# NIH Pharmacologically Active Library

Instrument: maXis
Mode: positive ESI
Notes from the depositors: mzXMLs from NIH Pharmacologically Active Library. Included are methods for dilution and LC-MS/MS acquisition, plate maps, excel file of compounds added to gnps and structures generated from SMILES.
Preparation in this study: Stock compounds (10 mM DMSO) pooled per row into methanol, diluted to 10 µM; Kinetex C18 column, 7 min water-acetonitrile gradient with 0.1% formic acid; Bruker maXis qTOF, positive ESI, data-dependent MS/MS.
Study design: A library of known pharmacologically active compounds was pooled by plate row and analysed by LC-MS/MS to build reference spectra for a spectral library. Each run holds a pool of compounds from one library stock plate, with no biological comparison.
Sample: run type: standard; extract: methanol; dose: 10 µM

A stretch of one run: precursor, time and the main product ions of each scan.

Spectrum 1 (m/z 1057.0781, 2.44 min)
943.9849	100
136.0701	74
944.9973	44
422.0955	25
940.0970	23
946.0045	18
611.9808	17
898.0834	15
830.3557	14
907.4547	14

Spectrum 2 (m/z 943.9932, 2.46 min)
943.9843	100
902.0126	39
545.9681	33
126.0650	29
766.5828	28
586.7311	27
442.4958	25
416.7190	24
617.7356	24
785.5905	24

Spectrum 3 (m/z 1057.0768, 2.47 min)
943.9990	100
945.9932	25
928.8953	22
137.0739	21
99.0405	18
132.9848	18
903.6035	16
136.0723	15
876.0724	15
810.0060	15

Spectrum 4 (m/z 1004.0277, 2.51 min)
944.0009	100
727.7725	37
709.7471	36
365.9184	35
689.6982	31
849.1127	30
945.1084	28
717.8940	21
945.0073	20
530.9075	17

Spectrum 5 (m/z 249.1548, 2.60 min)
136.0724	100
115.0661	44
173.1404	38
137.0881	35
191.1380	35
174.0688	33
178.9236	31
112.0290	27
165.9103	24
218.0828	18

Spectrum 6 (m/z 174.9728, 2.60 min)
114.0882	100
96.0838	70
146.0869	61
170.0429	40
138.9541	36
140.1109	14

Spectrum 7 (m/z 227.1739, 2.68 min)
114.0898	100
115.0959	14
171.1243	8
120.9512	6
52.0053	6
96.0818	6
174.9811	6
151.9962	5
108.0681	5
113.9670	5

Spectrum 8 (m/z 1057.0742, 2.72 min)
136.0710	100
943.9983	67
943.9651	56
944.9873	36
806.6900	29
945.0531	28
842.7041	27
672.9433	27
93.8820	26
203.0742	24

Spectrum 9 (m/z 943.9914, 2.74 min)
943.9906	100
489.4871	63
615.3834	49
250.1732	46
416.0125	43
652.7385	41
761.0274	41
688.9720	38
800.7485	38
615.4625	37

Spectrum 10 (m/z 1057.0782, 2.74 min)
943.9916	100
136.0701	19
944.9963	13
136.1086	13
945.2126	12
816.0281	12
503.8052	11
691.7176	11
552.8781	11
490.0157	11

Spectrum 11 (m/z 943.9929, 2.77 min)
609.1290	100
464.8242	87
265.9801	78
245.0649	74
602.7693	72
604.7843	70
653.7257	70
107.9585	69
890.1152	67
212.0581	65

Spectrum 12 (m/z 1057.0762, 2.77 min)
943.9937	100
136.0732	44
945.0030	14
747.9611	14
483.8318	13
137.0716	12
435.2914	12
695.9121	12
700.7195	10
719.2231	10

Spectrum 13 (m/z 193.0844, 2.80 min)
114.0856	100
100.9553	64
49.8885	46
132.0729	40

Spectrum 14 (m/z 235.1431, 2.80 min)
148.0732	100
120.0437	77
190.1100	48
92.1218	46
112.9196	43
134.9153	42
102.0482	41
160.9106	41
117.0580	40
150.9476	39

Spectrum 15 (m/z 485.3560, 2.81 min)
102.0910	100
202.1088	99
302.1912	87
385.2768	83
184.1693	82
123.1179	66
128.1040	60
460.7090	56
303.2148	52
184.1338	50

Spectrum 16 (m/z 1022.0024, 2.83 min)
943.9849	100
826.1797	44
562.7780	42
444.8106	36
66.8965	34
948.9118	34
688.0367	32
719.0515	32
944.9428	31
944.9918	31

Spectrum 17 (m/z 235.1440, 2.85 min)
120.0422	100
157.0832	50
154.0842	44
122.9447	41
178.9234	41
156.9685	40
208.9247	40
168.9207	38

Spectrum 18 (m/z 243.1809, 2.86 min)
102.0898	100
123.1159	49
128.1052	21
95.0843	14
124.1189	14
101.0218	10
103.0945	7
129.1114	7
171.1033	7
139.9646	6

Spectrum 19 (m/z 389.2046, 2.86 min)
254.1402	100
371.1917	87
160.0741	54
343.1886	48
236.0721	41
171.8591	39
208.1256	39
102.9994	38
158.0601	38
228.1220	36

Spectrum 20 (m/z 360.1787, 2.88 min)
324.1560	100
270.1124	78
267.1235	73
342.1663	71
325.1643	63
213.0827	52
282.1439	51
249.0787	45
269.9745	44
272.1011	43

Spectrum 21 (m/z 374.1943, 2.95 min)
342.1701	100
324.1566	78
325.1584	50
282.1405	45
199.0773	44
344.1749	32
241.0848	23
216.1090	21
269.1348	20
123.8292	20

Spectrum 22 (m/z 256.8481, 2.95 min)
102.0891	100
202.1047	68
123.1176	53
145.0518	37
103.0884	33
99.0470	32
144.0635	31
141.0974	30
142.1206	30
95.0874	29

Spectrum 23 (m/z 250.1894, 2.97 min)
123.1167	100
216.9419	48
128.1250	45
144.0682	45
234.9561	43
102.0911	39
110.9759	38
118.9630	34
108.0908	33
171.0956	33

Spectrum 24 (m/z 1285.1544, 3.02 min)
364.1479	100
365.1527	50
259.0656	18
949.5311	17
742.5863	16
955.9081	16
837.1316	14
307.1269	14
698.7601	13
391.2858	12

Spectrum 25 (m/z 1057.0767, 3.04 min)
943.9962	100
136.0710	80
945.0039	40
657.0779	34
846.5682	28
819.8245	25
651.8079	24
800.6467	24
871.6243	24
709.7416	23

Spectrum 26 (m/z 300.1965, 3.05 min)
202.1051	100
216.1231	73
143.0916	52
145.0451	48
159.0621	46
245.1473	34
102.0896	33
123.1136	32
99.0406	31
116.1046	30

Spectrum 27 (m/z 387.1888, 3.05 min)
224.1272	100
212.1239	17
120.0880	15
115.0510	13
117.0688	13
131.1185	12
101.0253	12
106.0643	12
183.0496	11
224.0694	11

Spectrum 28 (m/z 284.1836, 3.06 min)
202.1055	100
145.0492	79
101.0226	25
95.0506	21
160.0559	21
102.1014	20
111.1060	20
124.1173	20
143.0904	19
228.1189	18

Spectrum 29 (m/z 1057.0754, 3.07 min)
943.9943	100
945.0108	59
136.0729	27
946.0208	25
636.4669	23
647.8204	23
69.9506	20
814.7722	18
767.1733	18
859.9062	17

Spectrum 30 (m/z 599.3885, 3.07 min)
599.3799	100
284.1848	82
567.3611	67
116.1063	63
399.2957	59
102.0884	54
166.1565	52
285.1844	51
346.2321	49
385.2776	47

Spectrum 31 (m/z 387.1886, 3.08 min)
224.1291	100
255.1212	36
180.0942	30
283.3488	29
146.0965	28
328.2104	28
359.1803	28
97.9896	28
153.1025	28
372.8195	26

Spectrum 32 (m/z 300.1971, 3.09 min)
202.1020	100
145.0492	96
99.0446	94
116.1066	76
123.1136	76
216.1203	72
143.0952	64
156.1020	62
115.0362	51
146.0556	50

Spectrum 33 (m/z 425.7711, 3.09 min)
202.1058	100
285.1828	57
145.0477	41
123.1138	40
166.1584	30
324.2164	28
134.0959	28
184.1319	27
167.8464	23
284.1801	23

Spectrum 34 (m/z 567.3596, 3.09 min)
202.1054	100
166.1530	65
324.2163	46
334.0017	43
134.9200	42
123.1148	41
442.8360	41
285.1744	40
349.7819	40
145.0446	39

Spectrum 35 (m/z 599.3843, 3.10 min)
216.1209	100
217.1270	63
202.1078	59
128.1071	58
242.1354	57
432.3810	41
123.1170	41
184.1610	39
166.1590	38
102.0901	38

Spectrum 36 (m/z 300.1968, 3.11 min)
145.0480	100
102.0892	62
202.1064	31
101.0210	23
128.1092	17
228.1212	17
115.0398	16
123.1142	16
159.0631	14
99.0424	12

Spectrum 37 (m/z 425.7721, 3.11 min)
202.1048	100
203.1104	58
285.1868	51
103.0378	40
284.1768	35
243.1522	33
123.1169	31
201.7659	29
233.1151	29
259.1073	29

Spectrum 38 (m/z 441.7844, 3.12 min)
202.1049	100
327.2122	77
216.1149	74
184.1311	58
200.1435	58
171.0409	57
184.1728	56
159.0598	55
325.1990	51
233.0968	49

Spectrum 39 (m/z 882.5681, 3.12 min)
882.5688	100
145.0517	66
184.1621	65
554.8359	44
228.1217	44
385.2501	43
311.1908	42
553.7581	41
619.8599	35
643.8543	35

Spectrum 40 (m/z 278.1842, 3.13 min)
145.0439	100
99.0440	75
216.1167	66
202.1033	61
204.1287	56
157.9976	49
115.0368	48
208.9593	43
123.1169	42
121.0628	39

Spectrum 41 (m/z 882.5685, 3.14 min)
324.2020	100
298.2012	79
385.2556	75
464.9569	60
166.1589	56
467.3419	56
821.5182	53
399.3034	52
302.2002	50
500.2846	50

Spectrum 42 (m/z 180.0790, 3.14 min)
180.0768	100
146.0916	28
178.0618	25
152.0620	22
91.9443	22
123.0043	21
117.9902	20
153.0654	14
164.0541	6

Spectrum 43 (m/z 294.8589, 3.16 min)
102.0893	100
202.1070	81
123.1148	37
145.0474	30
143.0913	26
216.1209	25
284.1863	17
115.0415	15
245.1465	15
184.1715	14

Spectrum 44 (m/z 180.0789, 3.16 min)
180.0794	100
151.0529	30
152.0584	30
102.9692	25
128.0529	24
129.0549	23
118.9391	19
178.0605	18
116.9311	17

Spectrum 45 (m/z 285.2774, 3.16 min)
202.1094	100
145.0470	61
216.1236	40
198.9318	39
203.1168	39
144.0634	38
256.2638	36
264.9584	34
158.9824	31
123.0750	30

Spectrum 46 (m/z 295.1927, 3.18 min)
202.1028	100
123.1184	89
143.0912	82
102.0914	81
159.0652	78
145.0477	53
99.0474	48
127.0369	47
184.8043	47
171.1138	44

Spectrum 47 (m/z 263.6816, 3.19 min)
145.0503	100
160.0357	51
142.1253	42
121.1022	36
247.0348	36
216.9377	32
139.9624	30
102.0902	28
198.9345	28
208.1085	25

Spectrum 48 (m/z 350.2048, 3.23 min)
143.0921	100
202.1070	61
123.1162	46
159.0622	38
301.1286	22
84.9025	22
216.1126	19
127.0324	19
250.9293	18
156.0941	18

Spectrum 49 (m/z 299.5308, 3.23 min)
116.1052	100
123.1143	48
143.0864	39
202.1055	36
159.0627	30
145.0477	27
117.1119	26
102.0904	24
124.1152	22
108.0928	21

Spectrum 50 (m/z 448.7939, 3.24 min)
116.1064	100
202.1007	86
216.1240	65
330.9384	36
323.2244	32
123.1173	31
282.7124	31
160.0634	31
245.1458	31
316.2012	29

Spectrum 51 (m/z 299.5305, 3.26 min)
145.0465	100
202.1083	91
116.1059	61
123.1170	57
95.0816	45
216.1232	40
124.1217	37
201.2037	36
134.1350	35
115.0383	34

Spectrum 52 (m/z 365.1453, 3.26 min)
305.1288	100
216.9759	17
284.2003	17
317.1732	17
233.0938	16
259.0818	14
220.0977	14
306.1279	14
286.8810	14
304.1306	14

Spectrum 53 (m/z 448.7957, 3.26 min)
116.1061	100
216.1201	96
202.1049	82
241.1792	73
243.9288	62
195.0820	58
64.0126	57
115.0489	54
285.1827	52
56.0320	50

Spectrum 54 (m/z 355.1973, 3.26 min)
212.1279	100
144.0786	61
202.1063	59
123.1216	47
353.1794	47
142.9427	45
145.0518	45
159.0627	42
177.0778	41
146.0483	41

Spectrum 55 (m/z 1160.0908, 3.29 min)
239.0882	100
241.0702	49
721.8737	25
181.0438	20
1059.1158	20
235.1438	20
184.1611	17
944.0031	16
78.9458	15
918.5767	15

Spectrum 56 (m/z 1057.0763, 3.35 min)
943.9981	100
136.0707	54
431.8639	28
386.3020	25
710.8775	24
944.9955	23
589.7198	23
819.5290	23
605.8862	22
509.9536	20

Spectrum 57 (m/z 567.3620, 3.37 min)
567.3655	100
250.9168	46
227.1309	42
208.1029	41
321.1417	41
202.1034	39
145.0494	39
320.8885	38
196.9688	36
302.8997	36

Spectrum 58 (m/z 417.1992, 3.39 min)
224.1259	100
162.0927	30
180.1008	27
130.0632	21
117.0625	17
164.1078	15
174.0861	15
108.9618	13
180.0542	13
305.9142	13

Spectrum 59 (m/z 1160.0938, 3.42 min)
239.0878	100
240.0912	15
581.8438	11
872.0958	11
241.0639	9
241.0932	9
521.3208	9
133.9785	9
239.1960	9
855.1505	8

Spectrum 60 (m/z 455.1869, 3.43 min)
219.8795	100
411.2120	85
104.0689	78
372.0284	74
239.0728	71
272.1475	68
298.2058	67
369.8816	67
352.9720	61
210.1495	59

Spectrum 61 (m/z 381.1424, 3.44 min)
381.1427	100
167.0572	15
235.0855	14
249.0958	12
303.1076	12
259.1194	9
321.1131	9
251.0800	8
223.0858	8
259.0910	8

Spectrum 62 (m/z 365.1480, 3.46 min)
365.1484	100
305.1268	69
287.1142	18
315.1075	15
289.1341	14
167.0587	13
182.0841	11
185.0710	11
288.1241	10
249.1009	8

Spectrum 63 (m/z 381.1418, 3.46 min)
381.1429	100
305.1271	28
285.1020	22
363.1315	20
251.0770	18
167.0612	17
303.1064	17
223.0845	17
264.0858	16
169.0918	13

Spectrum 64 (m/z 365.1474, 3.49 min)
365.1499	100
305.1274	69
306.1295	22
290.1419	15
277.1021	15
167.0567	14
289.1314	13
248.0906	13
315.1087	13
288.1271	12

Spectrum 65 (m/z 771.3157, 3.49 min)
353.1841	100
354.1845	17
435.1325	15
437.1296	15
419.1138	14
418.1187	12
274.8435	10
355.1972	10
771.3212	10
388.1353	10

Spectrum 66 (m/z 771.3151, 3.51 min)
353.1827	100
354.1890	27
435.1348	17
771.3238	17
417.1234	16
356.1979	11
436.1404	10
263.1055	8
198.1075	7
278.0303	7

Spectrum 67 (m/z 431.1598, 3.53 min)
351.1684	100
293.1581	78
144.0779	75
294.1701	47
352.1742	47
355.1999	47
353.1730	36
221.1039	35
249.1356	34
223.1151	32

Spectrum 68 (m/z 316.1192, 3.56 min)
197.0831	100
260.0523	66
145.0477	58
135.1167	55
193.0996	54
228.1521	53
202.1068	51
119.0857	49
165.0168	47
233.0425	46

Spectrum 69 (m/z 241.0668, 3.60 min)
101.9476	100
99.0128	57
95.0932	56
212.1245	56
94.0634	48
138.9845	47
134.9777	45
189.9783	45
156.0745	42
210.1261	29

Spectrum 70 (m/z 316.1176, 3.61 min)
260.0533	100
251.9138	64
257.0544	62
136.0760	55
105.0763	54
115.0147	54
123.0793	54
195.1014	54
197.0831	54
210.1261	52

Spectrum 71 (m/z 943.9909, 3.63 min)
353.9036	100
181.0517	76
434.7848	76
490.9547	69
577.9705	69
415.4445	66
133.9807	63
661.7501	59
744.3834	56
227.0858	53

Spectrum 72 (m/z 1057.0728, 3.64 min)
943.9919	100
216.1207	43
136.0757	26
788.2992	26
735.7739	23
492.3228	23
229.0517	21
651.8490	21
945.0598	20
141.0501	20

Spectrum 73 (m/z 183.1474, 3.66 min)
98.9859	100
133.9738	36
125.0905	30
126.8957	29
100.9294	25
169.0994	23
115.9646	15
101.9417	12
142.9167	10

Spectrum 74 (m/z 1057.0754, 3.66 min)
943.9969	100
136.0705	76
944.9850	73
943.9401	53
654.9477	48
407.8445	47
548.3806	46
944.1547	45
674.9850	44
944.0936	43

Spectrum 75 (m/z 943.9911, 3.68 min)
775.6262	100
702.7128	94
502.7875	92
760.7809	92
283.1212	74
344.8522	74
807.9860	72
822.3522	70
184.0962	66
493.8258	66

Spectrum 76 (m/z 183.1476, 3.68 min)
98.9827	100
130.0155	43
97.9688	36
169.9184	34
136.9343	25
156.9662	25
98.9594	13
164.2047	4

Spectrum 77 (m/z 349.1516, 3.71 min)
289.1364	100
261.1040	39
145.0469	36
290.1365	26
346.9104	20
270.2267	20
118.0293	19
230.9505	19
227.1310	19
230.1013	18

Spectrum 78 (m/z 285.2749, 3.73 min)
212.1452	100
159.0654	66
240.1667	61
184.0954	57
123.1193	55
186.1219	52
225.1376	50
185.0427	46
196.1178	46
202.1085	46

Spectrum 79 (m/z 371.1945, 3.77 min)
353.1816	100
354.1867	42
102.0865	42
132.0792	39
156.0772	35
224.9166	32
169.0722	31
332.1493	29
371.1890	29
270.8913	27

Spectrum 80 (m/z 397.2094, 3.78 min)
221.1064	100
365.1846	100
366.1874	72
293.1599	66
245.2458	49
296.8818	40
226.0195	38
189.7975	37
140.9840	35
256.1493	35

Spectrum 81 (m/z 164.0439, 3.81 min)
118.0507	100
150.0430	48
130.0655	19
100.9974	17
115.9111	14
151.0401	14
117.0388	13
151.0536	13
103.0521	12
119.0497	12

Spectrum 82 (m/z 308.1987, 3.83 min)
210.1266	100
195.1073	25
211.1357	25
153.0238	24
177.1442	24
232.8966	23
113.0594	23
226.1272	23
176.0888	22
161.0977	21

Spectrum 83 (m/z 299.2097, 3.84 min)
299.2116	100
184.1093	89
198.1253	50
185.1161	33
254.1913	31
212.1375	24
194.0938	23
182.1090	22
210.1263	21
229.1404	21

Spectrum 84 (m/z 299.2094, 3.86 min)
212.1384	100
185.1154	95
198.1243	73
183.1013	71
212.0987	71
184.1131	60
254.1919	59
299.2055	55
130.0587	46
227.1220	41

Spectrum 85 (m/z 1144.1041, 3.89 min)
223.0938	100
943.9815	25
225.7952	22
878.1077	22
306.1546	21
224.0981	20
1006.8579	20
186.9891	19
421.2216	19
781.0574	18

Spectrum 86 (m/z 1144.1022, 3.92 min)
223.0927	100
150.8451	19
224.1004	18
943.9935	17
889.1953	15
206.9159	14
222.1372	14
48.9719	13
495.9689	12
75.0874	11

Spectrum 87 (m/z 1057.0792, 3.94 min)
943.9913	100
250.1828	31
136.0706	30
231.0685	25
265.2438	25
525.7612	25
329.2391	24
519.0238	24
621.7699	24
389.9529	23

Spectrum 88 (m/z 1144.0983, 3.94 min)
223.0908	100
226.9420	20
764.7719	20
747.4988	19
221.7784	18
225.0928	18
782.1756	18
817.6899	17
930.7175	16
51.0751	16

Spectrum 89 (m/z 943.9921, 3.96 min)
943.9949	100
662.6829	66
441.4845	46
259.0533	45
694.2124	44
522.7125	40
555.8217	40
712.7260	40
608.8445	37
612.6616	36

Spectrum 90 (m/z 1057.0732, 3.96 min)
943.9871	100
451.8578	55
640.3146	51
136.0691	46
561.3915	42
159.8723	37
805.4254	37
252.0596	36
533.2866	36
838.1931	36

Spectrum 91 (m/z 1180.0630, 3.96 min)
259.0557	100
943.9842	24
88.8860	22
261.1526	22
223.0965	22
864.5241	21
263.0635	20
190.8300	20
301.2119	20
716.7382	20

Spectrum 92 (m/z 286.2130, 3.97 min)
185.1175	100
184.1081	90
212.1468	77
143.0905	37
208.9221	33
130.8888	30
123.1083	27
171.1062	25
180.9876	25
192.9613	25

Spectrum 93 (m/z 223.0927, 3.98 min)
172.9572	100
101.9499	98
123.9578	89
124.8970	89
97.9405	83
142.0164	77
143.9395	75
165.0246	74
206.1010	70
126.9631	68

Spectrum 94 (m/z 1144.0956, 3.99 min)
223.0923	100
943.9970	23
943.9838	21
122.9891	14
222.7787	13
89.1170	12
929.6318	12
161.0170	11
101.9338	11
504.7626	11

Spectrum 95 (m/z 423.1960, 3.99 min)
223.0899	100
227.1162	54
214.9521	50
102.0946	48
336.0861	43
186.0840	37
378.0534	37
157.0885	36
263.1476	35
338.2424	35

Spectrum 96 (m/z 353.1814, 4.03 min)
221.1077	100
293.1552	74
212.1306	73
144.0826	70
205.0419	61
131.0730	60
177.8495	60
340.1739	57
193.0940	55
237.1327	55

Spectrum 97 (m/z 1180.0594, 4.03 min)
259.0538	100
261.1460	24
265.1594	24
930.5472	21
82.9316	20
260.0543	20
120.9709	20
900.7288	20
260.0985	18
259.1288	18

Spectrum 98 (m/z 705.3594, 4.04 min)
353.1845	100
354.1841	65
215.1358	23
230.1254	23
197.1253	21
355.1986	21
538.3912	21
516.7633	19
583.1406	18
244.1901	17

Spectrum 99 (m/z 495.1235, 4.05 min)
259.0546	100
54.0167	26
240.9290	25
284.1804	22
336.9182	21
315.9905	18
367.1609	18
173.0670	18
160.9839	18
244.9621	17

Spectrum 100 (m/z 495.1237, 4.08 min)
259.0547	100
274.9325	34
216.9674	31
112.8754	27
311.0006	27
347.7340	27
279.0468	25
278.0801	24
492.8490	23
235.9350	22

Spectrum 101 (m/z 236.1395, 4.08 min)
142.1202	100
136.0512	44
124.1116	32
138.0126	21
138.0477	17
121.0257	16
107.0834	15
164.0671	14
149.0210	14
125.9759	13

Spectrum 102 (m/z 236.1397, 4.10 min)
142.1192	100
124.1124	31
136.0523	27
97.9739	24
128.9895	23
125.1128	21
182.0388	20
225.0391	19
143.1284	18
173.9349	18

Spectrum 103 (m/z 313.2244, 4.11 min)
313.2247	100
167.0829	61
212.1427	50
226.1632	48
198.1275	45
300.0902	40
196.1118	39
287.9071	38
160.8881	38
185.1120	37

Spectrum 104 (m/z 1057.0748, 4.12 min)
943.9930	100
136.0753	46
739.2606	32
510.0616	29
484.7912	28
503.8770	28
541.9348	26
562.0422	25
635.0117	25
747.1176	24

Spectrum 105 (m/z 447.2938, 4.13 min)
447.2911	100
265.0817	23
380.2000	21
247.1445	20
231.8891	19
346.1544	17
369.2080	16
226.9390	15
402.7076	13
228.9674	13

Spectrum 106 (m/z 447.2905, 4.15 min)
447.2934	100
292.9373	17
262.9375	17
387.7901	16
236.2040	15
362.8564	15
367.1801	14
418.0778	14
349.9830	14
304.1934	11

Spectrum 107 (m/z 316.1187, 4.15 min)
316.1145	100
260.0520	81
173.1273	63
107.0484	62
65.0214	53
162.9446	53
165.0475	51
167.0377	50
198.9712	50
217.0228	47

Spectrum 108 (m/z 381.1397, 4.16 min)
202.1055	100
227.0860	55
275.8705	55
381.1400	50
229.0669	48
324.8693	45
102.0905	44
363.1105	39
171.0931	37
322.1234	37

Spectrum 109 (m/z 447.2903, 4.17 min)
447.2880	100
306.7433	19
203.0206	18
445.2941	18
202.1092	17
329.3583	16
116.1018	15
356.8831	15
337.1485	15
59.9421	14

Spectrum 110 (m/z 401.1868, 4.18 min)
145.1022	100
199.0853	68
383.1657	60
240.1049	55
328.0916	54
152.9967	53
188.0521	53
244.9248	53
116.1016	51
170.0529	46

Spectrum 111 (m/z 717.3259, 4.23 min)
717.3337	100
455.2699	63
231.1078	60
261.1589	58
156.0846	56
330.1317	56
209.0975	55
407.8405	50
317.1202	45
417.8986	44

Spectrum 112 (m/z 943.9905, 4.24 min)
943.9935	100
682.9149	58
697.8353	56
552.9392	47
488.8887	42
135.0010	41
466.8261	41
419.9763	40
923.2997	40
732.0267	39

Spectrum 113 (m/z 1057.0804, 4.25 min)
943.9857	100
136.0701	78
680.4777	58
736.7571	58
944.9807	58
728.8044	55
813.8751	54
578.9468	52
603.8352	51
616.0703	51

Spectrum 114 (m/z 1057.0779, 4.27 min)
943.9957	100
136.0702	87
181.0492	47
415.0676	44
834.8081	44
911.2737	44
371.9709	41
132.9897	39
770.6290	39
324.0878	38

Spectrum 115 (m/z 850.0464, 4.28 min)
808.0077	100
808.0859	43
809.0056	37
668.7016	34
723.4039	32
175.0339	30
461.0986	30
620.4952	30
656.0182	30
753.0600	30

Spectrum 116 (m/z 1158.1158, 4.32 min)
237.1068	100
238.1240	22
731.3109	21
239.0928	19
753.7756	18
944.0428	16
173.0723	16
801.2732	15
560.1801	15
698.6613	15

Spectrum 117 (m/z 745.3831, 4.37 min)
283.1609	100
485.2123	17
284.1649	15
280.1524	11
285.1688	8
325.1705	6
159.0603	6
258.9313	5
300.1524	5
249.2234	5

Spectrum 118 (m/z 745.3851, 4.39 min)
283.1612	100
284.1644	22
485.2185	12
486.2176	5
280.1565	4
